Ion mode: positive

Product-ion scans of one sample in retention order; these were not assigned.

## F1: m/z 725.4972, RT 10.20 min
81.0293 6
87.0498 5
181.0737 4
244.1665 5
309.2806 11
327.0708 5
606.4213 4
663.4608 5
663.9480 5
664.4700 6
685.4304 30
686.4527 7
689.0061 4
694.4875 5
719.0219 4
719.3599 5
722.1785 4
722.8351 7
723.4240 5
723.4910 12
723.5432 5
723.6921 6
723.8483 4
725.4970 100

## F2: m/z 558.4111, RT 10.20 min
80.9452 4
111.1168 4
123.0434 5
165.0511 7
176.9977 5
181.0774 8
194.0893 4
204.9932 5
213.1011 5
242.2690 3
251.1163 9
270.7968 5
295.0855 5
297.1560 6
307.1055 5
329.1002 6
341.1814 4
343.2139 3
361.1564 7
388.2464 5
408.2118 4
409.1745 4
427.1123 4
471.0800 4
519.2964 3
519.3304 5
525.3172 5
537.2012 6
539.1915 5
555.3457 6
556.3861 5
558.4128 100

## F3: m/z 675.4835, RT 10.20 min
81.0272 8
86.1055 9
89.0556 12
99.0430 6
113.1357 6
125.1328 7
218.1064 6
223.0906 6
285.2997 7
291.2422 12
310.2814 8
339.0934 6
372.1635 6
377.2337 6
403.2266 6
446.2719 6
451.0171 6
464.6637 7
517.3467 6
542.3080 7
549.2375 5
637.9774 8
672.4667 62
672.5510 8
672.8022 14
672.9632 30
673.0895 6
673.3354 8
673.3813 7
673.4327 8
673.5051 17
673.6949 14
675.4839 100

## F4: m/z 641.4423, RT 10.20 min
637.4785 10
637.9760 100
638.4802 61
638.9797 18
639.4802 8
641.4496 4

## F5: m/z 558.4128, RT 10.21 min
101.0702 4
123.0358 2
152.0729 2
161.9691 2
179.0608 2
187.0592 2
195.1040 2
198.0298 2
221.1234 3
222.2255 2
230.9799 2
235.1263 2
237.1129 2
259.1216 2
263.1272 2
291.1624 2
295.1420 2
305.0655 2
307.1801 2
372.9999 2
391.0800 2
414.2289 2
430.9624 2
440.2264 2
474.4268 2
476.8844 2
490.9499 2
511.2407 2
519.3199 2
523.3351 2
546.5342 2
556.2571 2
556.4334 2
556.4902 2
558.4077 100

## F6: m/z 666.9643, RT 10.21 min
111.0738 7
163.0663 9
175.1137 7
209.1142 7
217.1006 7
270.7207 8
283.2622 16
284.2601 8
295.1407 7
319.0030 7
329.0027 7
331.1688 7
357.3511 8
473.0567 9
495.2669 11
498.8775 7
552.3244 7
561.3529 7
596.9025 10
607.4388 8
629.6487 9
637.9724 8
639.4503 18
642.4575 8
647.3667 7
648.3634 9
663.2988 9
663.4493 100
663.9572 65
664.3624 8
664.4619 42
664.5125 13
664.9755 26
665.1282 9
665.4640 16
666.9666 39

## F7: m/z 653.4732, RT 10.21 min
169.0422 5
197.0819 5
201.1305 5
217.1030 8
223.1025 9
225.1134 5
226.9734 6
227.2428 5
270.2166 6
273.2083 8
309.2926 18
311.2957 9
328.1779 10
329.2211 8
367.1450 5
407.1301 6
423.1687 6
453.3492 5
505.3529 5
521.2677 7
586.4384 6
586.9365 10
592.0058 7
647.3895 6
649.8564 7
650.4555 30
650.5309 13
650.9510 19
651.1379 7
651.4175 13
651.4535 26
651.4993 6
651.9429 9
653.4725 100

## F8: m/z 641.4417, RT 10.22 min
309.2787 4
637.4798 10
637.9786 100
638.4780 70
638.9818 23
639.4344 5
641.4447 11

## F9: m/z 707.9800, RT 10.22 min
85.0992 7
115.0742 8
137.1108 6
146.0864 5
192.0852 9
233.1888 6
237.1124 7
243.1033 5
271.1901 5
309.2770 8
325.2126 7
365.9992 8
415.2010 6
423.2486 4
459.2543 4
467.8120 4
478.8599 5
495.3110 6
545.8797 4
619.4224 5
637.9619 5
648.9722 5
675.4708 7
676.5008 6
696.4881 7
704.4899 5
705.0132 7
706.0018 9
706.1423 30
706.1916 5
707.9830 100

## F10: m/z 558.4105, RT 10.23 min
123.0411 2
138.0612 2
161.0958 1
167.0093 1
211.0960 2
217.0813 1
221.1124 3
229.0670 2
246.0831 1
251.1328 2
253.1003 1
263.8917 2
268.1302 1
269.1891 2
276.1309 2
277.2264 2
297.1660 3
325.1133 2
327.2307 1
353.1653 1
367.1955 2
397.1901 2
495.0009 2
514.0153 2
514.9724 1
527.3265 2
538.9265 2
555.3704 3
555.4518 1
556.2618 3
556.3705 3
558.4098 100

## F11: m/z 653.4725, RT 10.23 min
89.0563 7
121.0954 6
127.0285 13
140.0806 11
217.0800 6
250.0094 8
267.1821 9
270.2154 7
299.2417 6
314.9481 6
322.2136 6
324.1494 6
338.1060 7
345.1888 6
353.2120 7
366.1379 7
387.2546 9
404.3176 7
463.3339 7
482.3971 6
496.3033 8
608.0846 6
610.9483 6
632.6481 6
649.3934 6
650.4474 31
650.9741 7
651.1393 9
651.3475 8
651.4541 10
653.4712 100

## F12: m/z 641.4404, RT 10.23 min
637.4773 7
637.9778 100
638.4780 78
638.9769 31
639.4850 4
641.4447 9

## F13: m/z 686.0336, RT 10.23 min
85.0985 54
89.0577 53
207.1296 34
283.2684 33
291.2415 100
309.2802 83
311.0775 44
318.8254 38
331.2018 32
341.3605 36
385.3661 35
514.9277 32
602.5809 36
613.2248 31
679.4489 29
682.4962 50
682.9899 48
683.2418 36
683.3317 32
684.3502 36
686.0285 93

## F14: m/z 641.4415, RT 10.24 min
637.4722 10
637.9775 100
638.4792 62
638.9783 20
639.4695 3
641.4437 10

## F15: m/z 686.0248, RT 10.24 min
81.0306 50
131.1094 50
175.1461 53
184.9835 48
246.1396 53
248.1692 52
291.2422 50
291.7467 60
306.2503 47
310.2849 100
349.2865 82
360.2153 45
554.3625 48
611.5049 61
666.8081 53
670.2169 68
674.0529 48
680.5912 58
682.9744 47
683.4899 60
684.4548 53

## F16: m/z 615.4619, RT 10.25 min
171.9637 7
200.1169 6
207.9167 5
228.9094 7
250.9062 7
255.0914 7
255.1205 7
256.9013 6
267.9471 6
269.9396 6
277.0948 7
283.2627 5
295.1097 7
321.1331 5
331.9518 6
351.9788 9
363.1303 7
387.0081 9
387.3596 8
391.0304 6
400.7998 5
426.2077 5
435.3088 5
517.2469 5
573.1003 6
586.4553 5
612.2973 5
612.4038 8
612.4952 6
613.3447 13
613.4832 6
613.5552 5
615.4567 100

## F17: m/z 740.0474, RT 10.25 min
195.1492 13
231.0809 17
311.1061 12
382.1909 11
577.0563 11
603.4235 14
679.5406 12
689.5146 13
696.0864 12
702.0808 12
702.1754 11
707.4786 17
721.4822 11
721.8526 11
735.1538 13
736.5188 12
736.9989 14
737.4950 29
737.5745 13
737.8544 11
737.9999 17
738.4938 28
740.0445 100

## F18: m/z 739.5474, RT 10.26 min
195.1454 9
234.1782 7
283.1912 6
345.2348 9
353.1603 6
371.2315 9
381.2017 7
385.3672 6
402.0641 7
503.3467 6
517.3557 6
563.3680 9
636.3956 6
637.9614 10
653.4642 9
707.5195 7
708.0020 11
725.7291 7
728.5405 8
728.5802 9
736.1624 8
736.4979 16
737.0074 8
737.2269 7
737.5126 14
737.5383 16
737.5718 13
737.8538 7
737.9924 14
739.5433 100

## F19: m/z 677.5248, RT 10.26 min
86.1082 7
101.0844 6
117.0919 9
127.1449 5
217.1492 8
219.1445 6
247.8336 7
262.7143 8
309.2790 6
313.2041 6
320.2565 11
325.2212 6
349.7823 6
378.3009 6
389.2523 6
406.1231 6
438.3024 6
467.7814 8
501.4315 6
508.2351 7
543.8597 6
545.7123 7
551.1940 7
569.3728 6
590.0442 8
608.3927 6
617.2745 12
641.4296 6
650.9327 7
673.7988 11
673.9844 12
675.3789 8
675.4862 81
675.7748 6
675.9312 7
675.9833 100

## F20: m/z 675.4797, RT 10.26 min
83.0862 9
117.0884 12
179.1108 10
247.0176 8
282.1384 8
295.1512 9
298.2444 11
315.1234 9
341.3415 8
356.7701 12
385.3726 13
403.3808 9
456.0248 10
487.3255 11
501.4870 9
570.0428 13
580.7074 10
608.9907 11
644.4874 15
672.1302 11
672.4514 30
672.9335 10
672.9724 51
673.2790 9
673.4528 41
673.7079 21
673.9653 21
675.4825 100

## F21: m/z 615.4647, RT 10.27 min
85.0973 3
87.0821 4
121.0614 2
137.1062 4
161.9417 3
162.9755 3
164.9523 3
170.0923 3
193.0888 3
195.0199 4
222.9647 3
228.9037 3
231.1297 3
245.9297 2
297.3200 6
333.7269 3
334.2635 3
354.3729 3
387.1219 5
389.1681 2
415.3404 3
419.3213 3
479.3383 3
512.2257 3
556.3094 3
586.4402 3
612.4119 5
612.9788 2
613.2881 7
613.3379 5
613.3904 4
613.7711 4
615.4587 100

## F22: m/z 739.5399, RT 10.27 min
108.0872 17
213.0003 7
253.0404 7
313.1999 7
445.2853 7
571.0655 7
621.4207 9
644.9484 9
682.1144 8
695.7217 9
720.1778 10
735.4919 12
735.7310 8
735.8371 9
735.9880 13
736.1626 9
736.4548 7
736.5121 10
737.0052 9
737.0676 7
737.5005 14
737.5692 13
738.0233 12
739.5443 100

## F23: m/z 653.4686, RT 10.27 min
137.0562 5
142.1269 5
151.0730 5
171.1142 5
245.0376 5
261.1289 4
264.2712 4
265.2729 4
297.1239 4
318.9263 5
341.1341 4
346.1091 4
497.2505 4
513.2480 4
524.2780 4
583.3879 5
587.4271 6
591.3116 6
617.4101 5
622.4137 5
623.0037 7
624.4349 5
649.4574 5
650.3862 4
650.4530 26
650.9511 15
651.0057 6
651.1152 6
651.4510 12
651.7504 8
651.9680 9
653.4639 100

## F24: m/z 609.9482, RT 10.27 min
136.0124 17
217.0476 7
229.0232 9
241.2558 8
259.1285 7
279.0579 11
285.2066 11
287.9511 11
299.0590 8
311.1347 9
320.2268 7
329.2338 9
335.2089 9
335.2747 8
339.1827 9
349.1975 11
352.8135 8
381.7342 8
386.3009 12
387.2150 7
401.8936 11
409.1918 9
421.0283 7
483.3498 8
500.7210 11
505.3316 10
547.0953 10
607.0405 11
607.1841 7
607.3106 8
608.4324 61
609.9398 100

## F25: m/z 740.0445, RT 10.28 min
115.0762 5
213.0145 4
235.1572 5
247.1495 5
284.7328 7
300.0648 6
301.2194 4
302.7063 5
313.2264 4
324.8936 5
360.3801 5
388.2625 5
399.2673 6
487.3175 4
632.5023 5
642.3862 6
652.9574 5
663.9670 4
681.7670 5
707.4902 5
718.4420 4
718.4935 5
729.0836 5
736.5371 6
736.8405 4
737.0210 10
737.0640 8
737.5098 9
738.1042 4
738.5096 19
740.0464 100

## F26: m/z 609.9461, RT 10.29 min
113.0553 10
124.0869 8
149.0199 8
165.0524 14
181.0790 9
197.1146 13
221.0743 8
221.1068 8
230.0414 7
255.9394 11
261.1311 8
283.2754 8
297.0324 8
341.1459 8
358.7776 8
386.1862 9
423.1949 14
442.0992 8
461.2400 9
491.1947 8
493.3434 8
566.9783 7
578.1651 9
590.5570 8
591.9771 8
592.4735 8
606.4235 8
606.9194 7
606.9504 7
607.3891 14
607.4478 20
608.3790 9
608.4329 45
609.9504 100

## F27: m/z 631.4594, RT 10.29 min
99.1169 7
117.0892 14
175.1366 8
181.0856 7
195.0974 11
195.1322 9
217.0742 10
218.1162 7
237.1175 9
251.2075 11
255.0574 7
266.9513 7
293.2048 10
307.1013 7
311.2894 8
320.9999 10
341.0227 7
369.1903 7
385.3150 19
386.8019 9
387.1780 9
406.9521 8
433.1431 7
457.4180 7
501.3889 8
546.5666 7
578.5394 7
598.3436 9
614.4330 7
615.5109 10
628.4334 23
628.9296 10
629.3002 8
629.4285 12
629.5665 11
631.4559 100

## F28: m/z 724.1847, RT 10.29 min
117.0861 44
186.9541 26
188.9711 22
195.0978 26
226.8840 27
325.2229 21
363.9019 28
371.2384 38
383.2426 24
443.3094 23
525.2744 23
525.3541 27
641.9297 38
685.4368 100
688.5148 38
689.0103 38
706.9840 23
721.2276 34
721.4705 38
721.7402 36

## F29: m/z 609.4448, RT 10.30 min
101.0673 3
111.1143 3
134.0641 2
149.0919 3
173.0786 3
183.2247 3
197.0734 3
217.1009 3
260.9424 2
270.7182 3
272.1393 3
279.2323 3
286.2782 6
309.2801 2
331.0867 4
339.2501 2
397.2206 3
439.2334 3
439.3024 2
467.7673 2
468.4053 2
540.8937 2
547.1534 3
563.0586 3
585.0820 3
595.6168 3
598.9512 2
606.4208 3
606.9255 3
607.4263 5
609.4467 100

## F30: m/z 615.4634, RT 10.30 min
109.0998 3
115.9631 3
117.0934 3
124.0815 3
167.9395 3
171.9413 3
173.0155 3
177.0841 3
179.1371 3
183.0628 4
184.8870 3
203.0163 3
211.9719 3
217.1153 2
230.2420 3
237.1171 4
267.1605 3
270.0079 4
276.1328 3
334.9348 6
355.3590 3
417.7368 3
447.9411 3
487.2965 3
497.2452 3
535.9915 3
576.4872 4
576.9684 3
577.3950 4
598.0051 3
612.3640 3
612.7722 4
613.2855 3
613.4749 5
613.8955 4
615.4622 100

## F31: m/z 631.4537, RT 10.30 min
95.0764 11
123.1122 6
132.9792 7
135.9676 6
153.0503 7
155.1604 7
174.0845 18
213.1269 7
255.0339 6
264.1687 10
265.2104 7
268.2868 7
293.2071 6
310.7918 6
320.9699 14
326.9995 10
416.3839 6
434.2464 10
463.2724 7
463.8212 7
495.8248 9
539.2710 6
628.3651 13
628.4453 19
628.9350 10
629.4428 15
629.9382 6
631.4577 100

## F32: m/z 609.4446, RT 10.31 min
97.1000 2
99.1159 2
117.0890 2
137.0606 2
154.0888 2
161.1360 2
169.1829 2
179.0608 2
179.1088 2
183.0611 2
209.0751 2
216.9242 2
223.0952 2
233.1776 2
247.1359 3
257.1025 2
257.1903 3
265.0300 2
277.0830 2
282.9724 2
285.2861 2
297.3073 2
324.2197 2
328.2600 2
328.7594 2
330.9605 2
365.1826 2
374.2741 2
541.0918 2
550.4545 2
587.4528 2
590.3319 2
606.9877 2
607.4466 3
609.4458 100

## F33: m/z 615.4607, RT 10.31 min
80.9448 5
87.0828 4
98.0955 4
123.0397 3
123.0849 5
165.9461 5
168.9886 4
186.9697 4
195.1061 4
210.9174 3
211.0000 5
224.1005 3
227.9315 3
230.9269 3
238.1775 5
241.9339 3
246.9330 6
267.9510 3
269.0036 3
274.9316 4
277.2265 5
284.2655 8
285.9637 4
303.0799 3
311.0737 4
328.1369 3
352.9394 4
418.2898 4
469.8747 3
540.0082 3
559.5264 4
575.0071 3
604.9734 3
612.9762 4
613.3041 5
615.4619 100

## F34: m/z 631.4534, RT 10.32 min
136.9060 7
178.9043 5
185.0224 8
185.1225 8
190.9117 7
191.0006 7
191.0261 5
237.1117 6
247.0498 6
269.8664 6
284.1171 7
289.1424 6
309.2733 6
355.3612 6
400.2413 6
429.2874 8
440.8042 5
447.2811 5
460.9452 8
462.9826 8
463.2308 5
481.3918 6
488.9265 5
498.3224 7
500.0248 8
500.2564 8
585.9923 8
599.2873 6
607.3967 5
626.4795 6
628.4376 13
628.9814 12
629.7651 5
631.4586 100

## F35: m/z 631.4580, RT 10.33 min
122.0922 5
131.0576 6
156.9459 5
183.0585 5
209.0141 5
217.1111 5
255.1171 6
267.1579 4
270.2247 6
290.1598 4
308.1147 4
322.1952 5
329.1599 5
371.3438 5
387.2796 4
405.2490 5
414.3300 4
427.4089 4
435.2552 7
460.1263 5
495.3887 4
602.4821 6
610.0087 4
624.6687 5
628.3417 5
629.3328 7
629.3676 6
629.4271 10
629.5244 6
631.4603 100

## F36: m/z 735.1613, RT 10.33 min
115.0781 16
183.0605 11
204.9824 11
241.1052 11
257.1685 14
302.2278 11
325.1232 10
349.7832 11
386.1715 12
390.9227 12
395.2789 16
467.3265 18
564.3890 13
579.3566 11
582.3588 15
623.0196 10
669.4521 14
677.7857 14
693.2158 13
719.8126 11
721.4977 11
723.5913 13
729.5558 11
731.8298 24
732.4666 16
732.8602 13
733.5134 12
735.1600 100

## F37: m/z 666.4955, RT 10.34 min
123.0342 7
133.9701 6
144.9832 7
169.1930 7
229.1405 6
233.0770 6
233.1885 6
249.1074 6
251.0498 6
305.0931 8
315.8832 6
327.2083 10
367.0450 6
400.1457 7
423.0123 6
439.2025 9
461.3169 8
463.1865 6
507.3403 9
545.4019 7
551.3415 6
597.2826 6
625.5254 6
631.9827 8
637.9376 7
648.6038 7
663.3630 6
663.4326 15
663.4722 26
663.9576 21
664.4595 20
664.9644 14
666.4975 100

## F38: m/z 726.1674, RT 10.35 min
186.1256 4
209.0714 5
267.0534 4
267.1796 16
284.1833 5
285.7863 6
286.8588 5
306.2062 6
345.2318 5
383.1281 5
447.2968 5
496.3281 7
498.8812 4
505.3250 5
641.9462 6
679.4592 4
685.4349 10
686.4382 8
689.0223 4
720.8488 5
721.1805 5
723.4885 6
723.8875 8
723.9832 4
724.0237 9
724.1389 7
724.4950 7
724.5520 7
726.1642 100

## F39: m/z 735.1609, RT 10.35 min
117.0880 12
273.2076 16
305.2053 12
354.2268 15
393.2127 16
495.3170 12
561.3607 12
603.4064 12
638.9848 12
669.4555 14
705.0148 14
717.3195 17
720.1571 13
725.4953 11
728.5034 14
729.5182 13
731.4158 15
731.4768 15
732.0135 13
732.2446 16
732.5105 28
733.0117 25
733.4783 15
733.5406 19
735.1641 100

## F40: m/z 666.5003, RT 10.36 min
117.9616 6
191.1242 4
223.0968 4
258.0424 4
268.8184 3
279.1579 4
325.8797 5
347.3469 5
383.1385 7
559.5034 4
601.4006 4
602.7811 5
623.6958 6
626.3831 4
627.2485 4
663.4607 35
663.9583 17
664.4832 13
664.5131 10
664.9925 7
666.4974 100
